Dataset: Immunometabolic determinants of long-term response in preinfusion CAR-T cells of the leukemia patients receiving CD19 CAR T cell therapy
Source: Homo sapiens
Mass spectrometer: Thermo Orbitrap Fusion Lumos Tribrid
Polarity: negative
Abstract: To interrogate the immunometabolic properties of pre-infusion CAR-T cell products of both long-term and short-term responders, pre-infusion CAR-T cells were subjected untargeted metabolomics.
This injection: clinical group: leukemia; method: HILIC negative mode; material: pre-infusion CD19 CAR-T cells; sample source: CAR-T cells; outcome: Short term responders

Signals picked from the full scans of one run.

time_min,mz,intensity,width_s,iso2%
0.78,191.1077,5.5e4,52,-
0.78,116.9237,4.1e4,3,-
0.79,94.9807,3.1e5,13,-
0.79,289.9989,2.5e5,251,-
0.79,321.2104,1.2e5,3,-
0.79,202.0464,1.0e5,7,-
0.79,337.2055,7.9e4,2,-
0.79,291.9697,6.2e4,38,-
0.79,244.9758,5.7e4,52,-
0.79,202.1153,4.8e4,9,-
0.79,307.1947,3.5e4,3,-
0.80,279.1634,2.5e5,3,-
0.81,309.1737,2.3e5,3,-
0.81,323.1897,8.5e4,3,-
0.81,197.8084,7.7e4,8,-
0.81,243.0064,3.1e4,14,-
0.81,465.3043,2.2e5,3,-
0.81,113.9943,9.8e4,15,-
0.81,168.9894,9.7e4,3,-
0.81,195.8110,5.5e4,8,-
0.81,212.9787,4.6e4,3,-
0.82,112.9899,6.6e4,9,-
0.83,717.2750,4.3e4,4,-
0.83,367.2154,3.4e4,3,-
0.84,485.0688,2.2e5,3,-
0.84,400.1219,1.3e5,6,-
0.84,698.2876,9.3e4,5,-
0.84,671.2685,8.7e4,6,36
0.84,353.2002,7.9e4,3,-
0.84,222.0766,3.9e4,6,-
0.85,215.0145,1.0e5,53,-
0.85,637.1750,6.1e4,4,-
0.85,199.8059,3.5e4,7,-
0.86,149.0095,5.7e4,4,-
0.86,225.0074,5.3e4,4,-
0.86,443.2472,4.6e4,3,-
0.86,166.0406,3.2e4,4,-
0.87,165.0408,3.0e5,4,-
0.87,341.9659,1.2e5,10,-
0.87,405.2645,1.0e5,3,-
0.87,311.9748,5.4e4,5,-
0.87,116.0099,4.8e4,6,-
0.88,583.1869,5.2e4,3,-
0.88,655.4229,4.3e4,6,-
0.88,473.3049,3.2e4,4,-
0.89,369.0509,2.4e5,2,-
0.89,91.0221,1.9e5,3,-
0.89,297.0470,1.8e5,3,-
0.89,265.0747,1.1e5,53,-
0.89,267.0904,9.2e4,20,-
0.89,93.0014,8.7e4,4,-
0.89,213.1493,7.8e4,53,-
0.89,373.0453,7.8e4,3,-
0.89,199.1346,6.0e4,53,-
0.89,329.0470,5.3e4,2,-
0.89,171.0776,5.1e4,53,-
0.89,653.1703,4.9e4,2,-
0.89,241.1079,4.6e4,52,-
0.89,74.9907,4.0e4,3,-
0.89,208.9347,3.2e4,4,-
0.90,311.2018,2.6e5,6,-
0.90,136.8917,1.1e5,4,-
0.90,211.1340,6.5e4,4,-
0.90,157.8721,4.5e4,6,-
0.90,195.1389,3.2e4,6,-
0.90,167.8364,3.0e4,4,-
0.90,222.1574,2.8e4,2,-
0.90,162.9561,2.8e4,3,-
0.90,194.9062,3.1e5,4,-
0.90,225.0252,2.1e5,2,-
0.90,91.0302,1.3e5,37,-
0.90,301.1660,1.0e5,2,-
0.90,208.0975,8.9e4,2,-
0.90,228.9805,6.6e4,53,-
0.90,371.0657,6.4e4,3,-
0.90,243.1790,4.5e4,4,-
0.91,154.9474,2.6e5,5,-
0.91,240.0592,2.5e5,3,-
0.91,224.0280,2.1e5,3,-
0.91,241.0563,1.9e5,2,-
0.91,187.0074,1.5e5,10,-
0.91,89.8135,9.2e4,4,-
0.91,71.0138,5.3e4,53,-
0.91,395.2441,5.2e4,3,-
0.91,299.0262,4.8e4,5,-
0.91,144.0667,3.5e4,36,-
0.92,261.1261,2.8e5,6,-
0.92,353.2159,1.9e5,6,-
0.92,526.2606,1.4e5,5,-
0.92,389.3421,1.3e5,5,-
0.92,457.2266,1.1e5,7,-
0.92,173.9577,9.4e4,4,-
0.92,445.3540,8.2e4,2,-
0.92,174.9548,6.6e4,4,-
0.93,366.3457,3.1e5,5,-
0.93,289.9922,3.0e5,260,-
0.93,359.2958,2.5e5,4,-
0.93,363.3272,2.1e5,4,-
0.93,385.3117,1.8e5,4,-
0.93,361.3115,1.8e5,4,-
0.93,357.2800,1.7e5,5,-
0.93,338.3144,1.3e5,3,-
0.93,400.3064,1.2e5,5,-
0.93,355.2643,9.9e4,4,-
0.93,183.0045,9.2e4,11,-
0.94,165.0193,1.7e5,13,-
0.94,304.0652,1.1e5,4,-
0.94,372.2757,1.1e5,5,-
0.94,143.0352,1.0e5,55,-
0.94,133.0021,6.2e4,9,-
0.95,393.3739,3.1e5,5,-
0.95,201.3516,2.6e5,3,-
0.95,498.2293,2.3e5,4,-
0.95,295.2640,2.1e5,2,-
0.95,77.7935,1.4e5,3,-
0.95,199.0082,1.1e5,6,-
0.95,213.0146,9.5e4,6,-
0.95,669.1657,6.9e4,3,-
0.95,185.0462,5.7e4,11,-
0.96,429.1951,3.1e5,2,-
0.96,178.2918,2.7e5,4,-
0.96,253.2174,2.7e5,4,-
0.96,385.0463,2.3e5,2,-
0.96,89.8137,2.1e5,4,-
0.96,260.6304,2.0e5,5,-
0.96,391.3585,1.9e5,4,-
0.96,403.1947,1.9e5,3,-
0.96,277.2172,1.8e5,2,-
0.96,184.9383,1.8e5,4,-
0.96,199.0220,1.7e5,4,-
0.96,81.9722,1.7e5,6,-
0.96,273.1273,1.7e5,2,-
0.96,205.2062,1.6e5,3,-
0.96,77.7921,1.6e5,3,-
0.96,367.3584,1.6e5,2,-
0.96,667.5336,1.6e5,3,-
0.96,413.1972,1.4e5,5,-
0.96,289.0872,1.3e5,4,-
0.96,386.0499,1.1e5,4,-
0.96,74.2895,1.1e5,2,-
0.96,81.2961,1.0e5,4,-
0.96,138.9411,1.0e5,5,-
0.96,74.2883,8.3e4,2,-
0.96,396.2779,7.9e4,5,-
0.96,695.5659,7.5e4,4,-
0.96,161.0106,7.4e4,8,-
0.97,80.9744,2.9e5,7,-
0.97,291.1999,2.5e5,4,-
0.97,246.1128,2.1e5,5,-
0.97,162.9029,1.4e5,4,-
0.97,179.0350,9.9e4,7,-
0.97,125.9003,8.1e4,4,-
0.97,96.9602,6.2e4,5,-
0.97,71.9986,4.8e4,14,-
0.97,88.9880,4.2e4,5,-
0.98,166.0408,5.9e4,2,-
0.99,288.0765,2.1e5,4,-
0.99,275.1684,1.5e5,2,-
0.99,299.2017,1.5e5,3,-
0.99,152.0355,1.1e5,4,-
0.99,236.0960,1.1e5,2,-
0.99,118.0047,7.3e4,25,-
1.00,433.3172,2.8e5,3,-
1.00,195.0450,2.6e5,62,-
1.00,160.9375,2.0e5,6,-
1.00,126.0197,1.3e5,7,-
1.00,341.1793,1.2e5,2,-
1.00,227.2013,9.7e4,4,-
1.00,449.1745,8.5e4,2,-
1.00,210.9994,6.7e4,4,-
1.00,168.0301,5.9e4,3,-
1.00,283.2279,5.9e4,3,-
1.00,135.9709,5.8e4,9,-
1.00,112.0404,5.3e4,21,-
1.00,143.0462,4.5e4,22,-
1.00,202.1354,4.3e4,4,-
1.00,93.0346,3.5e4,18,-
1.01,249.1528,2.4e5,2,-
1.01,194.9064,2.4e5,2,-
1.01,295.2278,1.6e5,3,-
1.01,202.1158,1.5e5,3,-
1.01,255.1968,8.6e4,3,-
1.01,239.0934,7.9e4,3,-
1.01,195.1390,7.6e4,4,-
1.01,106.0411,7.6e4,2,-
1.01,191.1076,6.2e4,4,-
1.01,193.0878,5.9e4,2,-
1.01,180.0297,4.3e4,4,-
1.01,182.0459,3.9e4,10,-
1.01,78.9590,3.0e4,18,-
1.02,220.1469,2.9e5,3,-
1.02,213.1494,2.3e5,3,-
1.02,355.1681,1.8e5,2,-
1.02,285.2071,1.7e5,3,-
1.02,313.2386,1.5e5,3,-
1.02,271.1917,1.5e5,3,-
1.02,144.0455,1.5e5,3,-
1.02,224.0280,1.5e5,3,-
1.02,199.1348,1.4e5,4,-
1.02,241.1443,1.4e5,3,-
1.02,241.0390,1.3e5,2,-
1.02,211.1339,1.3e5,4,-
1.02,239.1292,1.2e5,9,-
1.02,311.2227,1.2e5,2,-
1.02,225.0253,1.1e5,3,-
1.02,151.0402,1.1e5,7,-
1.02,257.1756,1.1e5,2,-
1.02,227.1648,1.1e5,2,-
1.02,225.0074,1.1e5,2,-
1.02,385.1787,8.8e4,2,-
1.02,341.2697,8.0e4,3,-
1.02,253.1445,8.0e4,3,-
1.02,213.1133,7.9e4,3,-
1.02,97.0659,7.7e4,3,-
1.02,201.0775,7.5e4,7,-
1.02,227.0925,7.4e4,5,-
1.02,149.0610,6.9e4,4,-
1.02,241.1806,6.9e4,3,-
1.02,255.0876,5.3e4,4,-
1.02,146.0248,5.1e4,15,-
1.02,113.0357,4.6e4,19,-
1.02,223.1343,4.5e4,5,-
1.02,181.0871,4.4e4,5,-
1.02,125.0244,4.0e4,17,-
1.02,165.0556,3.8e4,7,-
1.02,287.1135,3.7e4,5,-
1.03,309.1709,2.8e5,3,-
1.03,201.9587,2.3e5,4,-
1.03,243.1600,2.3e5,3,-
1.03,157.0870,2.1e5,13,-
1.03,185.1184,1.7e5,4,-
1.03,148.9066,1.7e5,20,-
1.03,267.0905,1.7e5,4,-
1.03,185.0820,1.4e5,7,-
1.03,291.9887,1.4e5,2,-
1.03,199.0984,1.3e5,5,-
1.03,233.1545,1.3e5,19,-
1.03,491.3592,1.3e5,2,-
1.03,241.1080,1.3e5,3,-
1.03,155.0714,1.3e5,4,-
1.03,99.0452,1.3e5,7,-
1.03,215.0923,1.3e5,4,-
1.03,173.1184,1.3e5,4,-
1.03,178.8807,1.3e5,8,-
1.03,257.1394,1.2e5,2,-
1.03,273.1344,1.2e5,4,-
1.03,113.0608,1.2e5,8,-
1.03,214.1445,1.1e5,4,-
1.03,283.1915,1.1e5,3,-
1.03,352.2131,9.2e4,2,-
1.03,271.1188,9.1e4,4,-
1.03,773.5339,9.1e4,2,-
1.03,183.1027,9.0e4,4,-
1.03,187.0979,8.6e4,8,-
1.03,215.1289,8.1e4,3,-
1.03,211.0976,8.1e4,4,-
1.03,169.0870,7.9e4,21,-
1.03,217.1080,7.1e4,2,-
1.03,109.0408,6.8e4,23,-
1.03,201.1141,6.6e4,4,-
1.03,257.1032,6.5e4,2,-
1.03,159.1026,6.5e4,13,-
1.03,259.1186,6.2e4,5,-
1.03,141.0557,6.2e4,16,-
1.03,127.0766,5.6e4,5,-
1.03,111.0452,5.5e4,12,-
1.03,195.1031,5.0e4,4,-
1.03,139.0400,4.9e4,13,-
1.03,329.1608,4.7e4,3,-
1.03,154.0147,4.6e4,66,-
1.03,97.0295,4.4e4,17,-
1.03,325.1663,4.2e4,2,-
1.03,86.0247,4.0e4,25,-
1.03,157.1234,4.0e4,13,-
1.03,167.0715,3.5e4,3,-
1.03,155.0351,2.9e4,23,-
1.04,747.5186,3.1e5,2,-
1.04,790.5610,2.4e5,3,-
1.04,746.5135,1.9e5,2,-
1.04,234.9758,1.6e5,3,-
1.04,265.0747,1.6e5,4,-
1.04,766.5401,1.5e5,2,-
1.04,742.5409,1.4e5,2,-
1.04,155.8743,1.2e5,3,-
1.04,744.5548,1.2e5,2,-
1.04,764.5243,1.2e5,2,-
1.04,740.5251,9.1e4,2,-
1.04,774.5431,8.4e4,2,-
1.04,157.8721,8.1e4,4,-
1.04,157.9010,7.4e4,3,-
1.04,228.9805,6.7e4,18,-
1.04,768.5530,5.8e4,2,-
1.04,180.8783,5.7e4,5,-
1.04,738.5095,5.7e4,2,-
1.04,447.1345,5.3e4,3,-
1.04,265.1574,5.0e4,2,-
1.04,162.0421,4.5e4,17,-
1.04,279.3760,3.5e4,12,-
1.05,132.9235,2.8e5,4,-
1.05,221.1309,7.4e4,4,-
1.05,474.9642,7.3e4,16,-
1.05,708.4460,5.3e4,2,-
1.06,143.0714,2.5e5,20,-
1.06,131.0714,6.9e4,18,-
1.06,176.8746,5.2e4,4,-
1.06,759.5665,4.6e4,3,-
1.06,123.0088,4.4e4,17,-
1.06,127.0037,3.3e4,16,-
1.06,101.9338,2.6e5,4,-
1.06,761.5827,2.2e5,4,-
1.06,348.9743,5.9e4,7,-
1.06,145.0870,5.8e4,16,-
1.06,733.5505,4.2e4,4,-
1.06,687.5443,4.0e4,3,-
1.06,194.9890,3.2e4,14,-
1.07,154.0986,1.3e5,11,-
1.07,94.9719,1.2e5,70,-
1.07,432.9536,5.6e4,16,-
1.07,105.0378,3.7e4,7,-
1.07,242.9598,3.4e4,5,-
1.07,74.0247,3.1e4,21,-
1.08,100.0040,3.0e5,24,-
1.08,116.0254,1.6e5,130,-
1.08,155.8657,4.4e4,6,-
1.08,94.9950,3.7e4,20,-
1.08,157.0619,3.5e4,12,-
1.08,130.0510,3.5e4,18,-
1.08,126.0310,2.8e4,8,-
1.10,142.9441,1.5e5,11,-
1.10,260.9968,2.9e4,19,-
1.11,100.9363,6.6e4,7,-
1.11,153.8686,6.4e4,5,-
1.11,115.0513,4.3e4,18,-
1.11,359.9249,2.9e4,3,-
1.11,143.1077,2.9e4,14,-
1.12,200.8595,1.1e5,6,-
1.12,202.0473,7.1e4,5,-
1.12,82.0410,4.1e4,13,-
1.13,136.8917,1.7e5,33,-
1.14,102.9320,1.1e5,10,-
1.14,244.9757,1.0e5,13,-
1.14,288.0015,6.6e4,5,-
1.14,239.0323,6.6e4,12,-
1.14,142.0203,4.1e4,13,-
1.14,85.0065,3.6e4,12,-
1.14,269.1030,3.0e4,6,-
1.14,202.0994,1.5e5,9,-
1.14,268.9632,9.6e4,10,-
1.14,212.9107,7.8e4,7,-
1.14,230.8695,4.8e4,6,-
1.14,125.0357,4.0e4,26,-
1.14,156.9908,3.9e4,11,-
1.14,342.9676,3.8e4,8,-
1.14,283.9630,3.6e4,9,-
1.14,130.9290,3.5e4,11,-
1.14,88.0146,3.1e4,3,-
1.14,131.9475,3.0e4,9,-
1.14,277.9557,3.0e4,4,-
1.14,259.9993,2.9e4,10,-
1.15,289.0869,1.0e5,4,-
1.15,197.0935,9.0e4,11,-
1.15,110.0360,3.0e4,14,-
1.16,126.9050,7.1e4,109,-
1.16,108.9963,7.1e4,10,-
1.16,135.8948,6.6e4,13,-
1.17,194.9061,2.8e5,5,-
1.17,288.0090,8.7e4,13,-
1.17,242.1033,7.1e4,17,-
1.17,236.9529,6.2e4,4,-
1.17,425.1237,5.6e4,34,-
1.17,323.9610,5.3e4,9,-
1.17,224.0929,5.0e4,10,-
1.17,195.9062,4.4e4,6,-
1.17,126.0560,3.9e4,17,-
1.17,295.0851,3.5e4,11,-
1.17,198.9910,3.4e4,9,-
1.17,215.1030,3.1e4,12,-
1.17,241.0718,3.0e4,7,-
1.18,263.9496,2.2e5,12,-
1.18,98.9392,1.8e5,10,-
1.18,128.9497,1.3e5,10,-
1.18,76.9700,8.1e4,208,-
1.18,248.0800,8.0e4,10,-
1.18,133.9236,7.6e4,10,-
1.18,120.0165,6.6e4,9,-
1.18,186.9736,5.9e4,7,-
1.18,117.9191,4.5e4,10,-
1.18,275.0358,4.4e4,11,-
1.18,268.1303,3.8e4,9,-
1.18,147.0118,2.9e4,12,-
1.19,131.9443,2.9e5,11,-
1.19,139.9381,2.5e5,27,-
1.19,174.9340,1.1e5,123,-
1.19,287.9790,1.1e5,9,-
1.19,113.9943,9.7e4,9,-
1.19,113.9263,8.8e4,11,-
1.19,173.9575,6.6e4,14,-
1.19,287.9755,6.3e4,15,-
1.19,257.9471,6.2e4,11,-
1.19,197.0610,6.1e4,3,-
